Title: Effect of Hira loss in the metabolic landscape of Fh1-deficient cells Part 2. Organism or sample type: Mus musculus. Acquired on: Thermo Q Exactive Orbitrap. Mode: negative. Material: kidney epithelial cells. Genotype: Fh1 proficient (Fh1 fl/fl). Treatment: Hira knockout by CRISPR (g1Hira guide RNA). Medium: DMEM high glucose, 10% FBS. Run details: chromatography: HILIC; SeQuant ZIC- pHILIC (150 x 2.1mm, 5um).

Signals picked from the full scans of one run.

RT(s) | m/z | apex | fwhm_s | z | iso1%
206 | 196.029 | 7.9e4 | 13 | - | -
207 | 421.169 | 7.9e4 | 56 | - | -
208 | 106.041 | 4.0e5 | 4 | - | -
208 | 109.041 | 1.6e5 | 10 | - | -
208 | 132.057 | 1.2e5 | 5 | - | -
210 | 89.015 | 2.0e5 | 15 | - | -
210 | 272.019 | 9.8e4 | 44 | - | -
210 | 89.001 | 9.7e4 | 6 | - | -
210 | 253.218 | 6.6e4 | 47 | - | -
211 | 73.030 | 9.3e5 | 37 | - | -
211 | 190.010 | 7.9e4 | 25 | - | -
211 | 101.065 | 6.9e4 | 13 | - | -
211 | 76.970 | 6.7e4 | 5 | - | -
212 | 112.999 | 9.2e4 | 59 | - | -
213 | 117.019 | 4.7e5 | 44 | - | -
213 | 130.087 | 3.8e5 | 11 | - | -
213 | 71.014 | 1.2e5 | 43 | - | -
213 | 101.057 | 7.1e4 | 43 | - | -
213 | 329.125 | 6.6e4 | 31 | - | -
215 | 221.012 | 9.2e5 | 5 | - | -
215 | 186.046 | 5.3e5 | 8 | - | -
215 | 89.022 | 5.2e5 | 13 | - | -
215 | 89.029 | 2.1e5 | 14 | - | -
215 | 89.020 | 1.9e5 | 9 | - | -
215 | 302.001 | 1.9e5 | 24 | - | -
215 | 288.986 | 1.1e5 | 5 | - | -
215 | 224.093 | 8.0e4 | 24 | - | -
216 | 89.027 | 4.0e5 | 9 | 1 | 14
216 | 164.063 | 2.6e5 | 13 | - | -
216 | 89.030 | 1.9e5 | 10 | - | -
216 | 89.033 | 1.7e5 | 10 | - | -
216 | 219.164 | 1.2e5 | 56 | - | -
216 | 147.030 | 1.0e5 | 72 | - | -
216 | 242.104 | 8.9e4 | 23 | - | -
216 | 89.035 | 7.4e4 | 9 | - | -
216 | 325.156 | 7.1e4 | 20 | - | -
217 | 235.073 | 2.9e5 | 11 | 1 | 18
217 | 116.929 | 2.3e5 | 47 | - | -
217 | 173.093 | 2.0e5 | 13 | - | -
217 | 366.167 | 1.2e5 | 19 | - | -
